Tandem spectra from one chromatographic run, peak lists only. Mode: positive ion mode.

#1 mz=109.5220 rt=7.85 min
{"mass_to_charge": [87.0045, 77.9992, 96.0096, 98.0139, 69.0453, 72.9377, 86.0067, 90.9481, 74.9981, 93.0451, 67.0549],
 "y": [100, 14, 12, 9, 6, 5, 4, 3, 3, 1, 1]}

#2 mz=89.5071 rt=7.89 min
{"mass_to_charge": [72.0813, 72.0449, 61.0293],
 "y": [100, 17, 6]}

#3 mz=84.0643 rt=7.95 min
{"mass_to_charge": [56.0502, 67.0547, 55.0548],
 "y": [100, 4, 4]}

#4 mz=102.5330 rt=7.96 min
{"mass_to_charge": [56.9655, 79.0184, 88.0235, 70.0132, 65.8872],
 "y": [100, 33, 14, 9, 2]}

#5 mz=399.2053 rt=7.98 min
{"mass_to_charge": [399.2049, 259.0847, 241.0745, 315.1472, 277.0952, 223.0636, 185.0485, 282.1009, 338.1626, 203.0596, 264.0901, 333.1586, 84.9601, 56.9656, 211.0641, 300.1113, 197.0488, 297.1365, 208.0647, 179.0380, 57.0706, 221.0704, 356.1729, 226.0751, 167.0381, 229.0744, 366.1665, 305.1172, 149.1805, 167.9755],
 "y": [100, 69, 68, 41, 24, 20, 18, 17, 16, 14, 14, 14, 13, 7, 6, 6, 6, 4, 4, 2, 2, 2, 1, 1, 1, 1, 1, 1, 1, 1]}

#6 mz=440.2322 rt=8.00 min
{"mass_to_charge": [399.2044, 259.0848, 241.0742, 315.1471, 277.0953, 417.2158, 223.0636, 338.1631, 333.1584, 185.0482, 282.1005, 440.2335, 203.0586, 264.0894, 84.9601, 211.0638, 297.1368, 300.1106, 56.9655, 356.1732, 208.0643, 70.0407, 70.0448, 197.0485, 241.0494, 213.0811, 246.0796],
 "y": [100, 57, 51, 35, 20, 17, 15, 13, 13, 12, 12, 12, 11, 10, 6, 6, 5, 5, 4, 4, 3, 3, 3, 2, 2, 1, 1]}

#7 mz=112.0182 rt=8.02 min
{"mass_to_charge": [89.0023, 98.0076, 112.0181, 88.0046, 101.0109, 84.0812, 79.9971, 95.0243, 97.0099, 56.9653, 100.0118, 70.0659, 67.0550, 109.0193],
 "y": [100, 63, 29, 7, 7, 3, 3, 3, 2, 2, 2, 2, 1, 1]}

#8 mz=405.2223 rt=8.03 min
{"mass_to_charge": [337.2344, 90.9769, 335.1521, 323.3239, 218.0828, 293.7722, 68.9151],
 "y": [100, 12, 4, 3, 3, 2, 2]}

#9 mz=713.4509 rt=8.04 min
{"mass_to_charge": [399.2047, 259.0847, 315.1473, 241.0743, 277.0952, 333.1574, 338.1625, 417.2149, 282.1005, 440.2307, 264.0908, 223.0633, 185.0479, 203.0585, 84.9600, 297.1374, 211.0645, 356.1765, 300.1117, 229.0740, 241.0497, 208.0634, 417.2662, 56.9656],
 "y": [100, 53, 48, 46, 21, 17, 14, 14, 12, 12, 9, 8, 7, 6, 4, 4, 3, 2, 2, 2, 2, 1, 1, 1]}

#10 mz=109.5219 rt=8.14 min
{"mass_to_charge": [87.0045, 98.0139, 77.9992, 96.0097, 69.0454, 86.0066, 72.9378, 74.9981, 90.9481, 71.9408, 93.0450, 67.0548, 68.0500, 82.0656, 89.0087, 83.0607],
 "y": [100, 20, 15, 14, 11, 5, 5, 4, 4, 4, 3, 3, 3, 3, 1, 1]}

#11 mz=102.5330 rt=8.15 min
{"mass_to_charge": [56.9655, 79.0184, 88.0237, 70.0131, 59.0611],
 "y": [100, 45, 19, 9, 4]}

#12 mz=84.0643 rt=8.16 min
{"mass_to_charge": [56.0502, 53.9442],
 "y": [100, 4]}

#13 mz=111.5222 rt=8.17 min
{"mass_to_charge": [88.0047, 97.0099, 89.0024, 98.0075, 70.0658, 78.9994],
 "y": [100, 58, 46, 34, 4, 3]}

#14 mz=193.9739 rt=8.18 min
{"mass_to_charge": [135.0441, 58.0658, 107.0494, 176.0703, 59.0734, 149.0600, 152.9469, 120.0807, 170.9566, 193.9728, 124.0866, 108.9134],
 "y": [100, 25, 19, 2, 1, 1, 1, 1, 1, 1, 1, 1]}

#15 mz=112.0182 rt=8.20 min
{"mass_to_charge": [89.0024, 98.0076, 112.0183, 88.0047, 107.0128, 101.0117, 79.9972, 70.0658, 84.0814, 100.0118, 59.9310, 95.0242, 97.0098, 56.0503, 109.0782],
 "y": [100, 60, 25, 8, 5, 5, 2, 2, 2, 2, 2, 2, 1, 1, 1]}

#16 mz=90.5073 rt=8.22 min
{"mass_to_charge": [72.0814, 57.4348, 59.5667, 86.2911],
 "y": [100, 5, 4, 4]}

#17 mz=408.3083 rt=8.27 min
{"mass_to_charge": [250.1774, 81.0190, 94.0267, 266.1729, 221.1751, 236.1620, 178.1204, 192.1360, 108.0426, 195.1230, 326.8260, 65.9639],
 "y": [100, 78, 30, 27, 24, 18, 11, 7, 7, 6, 6, 5]}

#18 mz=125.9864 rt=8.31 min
{"mass_to_charge": [84.9601, 102.9704, 125.9862, 120.9808, 68.0500, 85.0764, 59.0612, 70.0658, 71.9483, 84.0559, 56.9653, 108.0443, 84.0812],
 "y": [100, 18, 8, 5, 5, 3, 2, 2, 2, 2, 2, 2, 1]}

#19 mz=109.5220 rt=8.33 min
{"mass_to_charge": [87.0044, 98.0139, 69.0453, 77.9993, 96.0096, 74.9982, 89.0086, 86.0066, 68.0501, 93.0452, 72.9378, 90.9480, 71.9407, 67.0549, 84.0035, 71.9196, 65.9928, 83.0608, 82.0656, 107.0199, 65.9199],
 "y": [100, 37, 20, 15, 10, 8, 6, 6, 5, 5, 4, 4, 2, 2, 2, 1, 1, 1, 1, 1, 1]}

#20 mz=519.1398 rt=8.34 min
{"mass_to_charge": [299.0610, 91.0578, 167.0553, 149.0446, 344.9756, 73.0474, 283.0295, 415.0342, 266.9994, 281.0515, 225.0423, 114.0736, 359.0269, 239.0946, 367.9937, 190.0709, 285.0083, 322.0737, 127.0248, 85.0687, 116.0329, 64.9807],
 "y": [100, 48, 45, 30, 26, 25, 22, 16, 16, 15, 14, 13, 9, 9, 4, 4, 3, 3, 2, 2, 2, 2]}

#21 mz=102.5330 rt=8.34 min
{"mass_to_charge": [56.9655, 79.0183, 88.0235, 70.0132, 59.0612, 60.0452, 74.0969, 52.0445],
 "y": [100, 42, 15, 4, 4, 3, 2, 2]}

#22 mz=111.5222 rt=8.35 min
{"mass_to_charge": [88.0046, 97.0099, 89.0023, 98.0077, 70.0658, 78.9995, 100.0120, 57.9356, 70.0406, 107.0127],
 "y": [100, 45, 42, 26, 8, 6, 3, 3, 2, 2]}

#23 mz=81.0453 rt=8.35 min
{"mass_to_charge": [81.0452, 54.0346, 79.0548],
 "y": [100, 77, 36]}

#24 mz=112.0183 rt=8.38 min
{"mass_to_charge": [89.0024, 98.0076, 112.0182, 88.0044, 101.0113, 79.9970, 100.0121, 70.0657, 97.0100, 110.0161, 95.0244, 107.0128, 70.9918, 59.9309, 100.9571, 86.9416, 68.0500],
 "y": [100, 64, 30, 9, 5, 5, 5, 4, 2, 2, 2, 2, 1, 1, 1, 1, 1]}

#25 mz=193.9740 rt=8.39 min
{"mass_to_charge": [135.0441, 58.0658, 107.0494, 71.0452, 176.0701, 59.0736, 149.0596, 124.0869, 163.8506],
 "y": [100, 25, 18, 4, 2, 2, 1, 1, 1]}

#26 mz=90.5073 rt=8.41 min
{"mass_to_charge": [72.0814, 70.0658, 55.0553],
 "y": [100, 6, 3]}

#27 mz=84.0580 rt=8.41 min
{"mass_to_charge": [84.0560, 56.0502, 57.0535],
 "y": [100, 72, 3]}

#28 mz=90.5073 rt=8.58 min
{"mass_to_charge": [72.0813, 70.0658],
 "y": [100, 4]}

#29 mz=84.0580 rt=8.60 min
{"mass_to_charge": [84.0559, 56.0502, 57.0535, 57.0705],
 "y": [100, 65, 13, 3]}

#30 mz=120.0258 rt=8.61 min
{"mass_to_charge": [102.0915, 74.0607, 92.0500, 55.9518],
 "y": [100, 9, 8, 7]}

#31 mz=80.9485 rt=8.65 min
{"mass_to_charge": [54.0345, 79.0547, 80.9482],
 "y": [100, 35, 31]}

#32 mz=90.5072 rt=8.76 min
{"mass_to_charge": [72.0814, 70.0657],
 "y": [100, 4]}

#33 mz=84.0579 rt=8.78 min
{"mass_to_charge": [84.0560, 56.0502, 57.0535, 57.0706, 73.0576],
 "y": [100, 64, 17, 3, 2]}

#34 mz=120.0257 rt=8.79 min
{"mass_to_charge": [102.0916, 74.0605, 92.0501, 103.0545],
 "y": [100, 10, 9, 7]}

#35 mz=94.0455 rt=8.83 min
{"mass_to_charge": [71.0296, 94.0455, 80.0347],
 "y": [100, 12, 7]}

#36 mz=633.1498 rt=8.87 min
{"mass_to_charge": [633.1492, 342.8868, 470.6793, 128.9040, 104.1167, 83.9409],
 "y": [100, 1, 1, 1, 1, 1]}

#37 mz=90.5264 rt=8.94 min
{"mass_to_charge": [72.0813, 70.0654],
 "y": [100, 4]}

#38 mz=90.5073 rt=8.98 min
{"mass_to_charge": [72.0813, 70.0656, 72.0447],
 "y": [100, 3, 3]}

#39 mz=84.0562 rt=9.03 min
{"mass_to_charge": [84.0560, 56.0502, 57.0535, 67.0549, 55.0553, 52.9145],
 "y": [100, 61, 47, 2, 2, 1]}

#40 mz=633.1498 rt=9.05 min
{"mass_to_charge": [633.1493, 266.1371, 627.8006, 284.1504, 248.1285, 297.2111, 162.1981],
 "y": [100, 3, 3, 3, 3, 2, 2]}

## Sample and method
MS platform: Q Exactive Plus
This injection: state: OK; setting: city: McLoud; extract: methanol/dichloromethane/ethyl acetate/acetonitrile 1:1:1:1; method: C18 reverse phase, positive mode, Q Exactive Plus; material: backyard soil
Project: Universtiy of Oklahoma USA soils 2019
MassIVE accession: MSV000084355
